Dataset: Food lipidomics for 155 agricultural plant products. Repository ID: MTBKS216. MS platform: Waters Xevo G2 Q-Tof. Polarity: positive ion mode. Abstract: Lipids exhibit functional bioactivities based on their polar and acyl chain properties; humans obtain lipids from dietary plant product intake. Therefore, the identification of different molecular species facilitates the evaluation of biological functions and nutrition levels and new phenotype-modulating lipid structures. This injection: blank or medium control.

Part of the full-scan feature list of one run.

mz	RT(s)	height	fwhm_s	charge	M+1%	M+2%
185.117	227	3.4e2	2	-	-	-
486.434	227	2.3e2	2	-	-	-
169.132	227	1.5e2	3	-	-	-
419.312	228	2.4e2	2	-	-	-
371.311	228	2.2e2	1	-	-	-
792.536	228	1.9e2	2	-	-	-
185.111	228	2.3e2	1	-	-	-
171.153	228	1.9e2	1	-	-	-
485.448	228	1.8e2	2	-	-	-
714.507	229	3.5e2	1	-	-	-
198.156	229	1.3e2	3	-	-	-
209.081	229	4.0e2	6	-	-	-
307.191	229	2.6e2	3	-	-	-
315.242	229	4.5e2	3	-	-	-
167.026	229	2.6e2	2	-	-	-
366.377	229	2.5e2	2	-	-	-
566.379	229	2.2e2	2	-	-	-
469.332	229	2.1e2	2	-	-	-
183.145	229	1.6e2	3	-	-	-
144.985	229	1.2e2	2	-	-	-
428.373	230	3.7e2	3	-	-	-
780.560	230	2.4e2	2	-	-	-
485.424	230	4.0e2	1	-	-	-
339.335	230	3.8e2	2	-	-	-
371.323	230	2.4e2	3	-	-	-
449.363	230	2.6e2	2	-	-	-
169.136	230	1.7e2	3	-	-	-
169.082	231	1.7e2	1	-	-	-
279.090	231	2.0e2	2	-	-	-
689.491	231	1.2e2	2	-	-	-
504.326	231	1.2e2	3	-	-	-
129.106	231	5.2e2	2	-	-	-
219.175	231	3.2e2	3	-	-	-
155.975	231	1.5e2	2	-	-	-
531.407	231	3.0e2	2	-	-	-
690.509	232	2.8e2	2	-	-	-
144.982	232	2.1e2	3	-	-	-
198.099	232	1.9e2	2	-	-	-
339.357	232	1.8e2	2	-	-	-
171.148	232	5.4e2	3	-	-	-
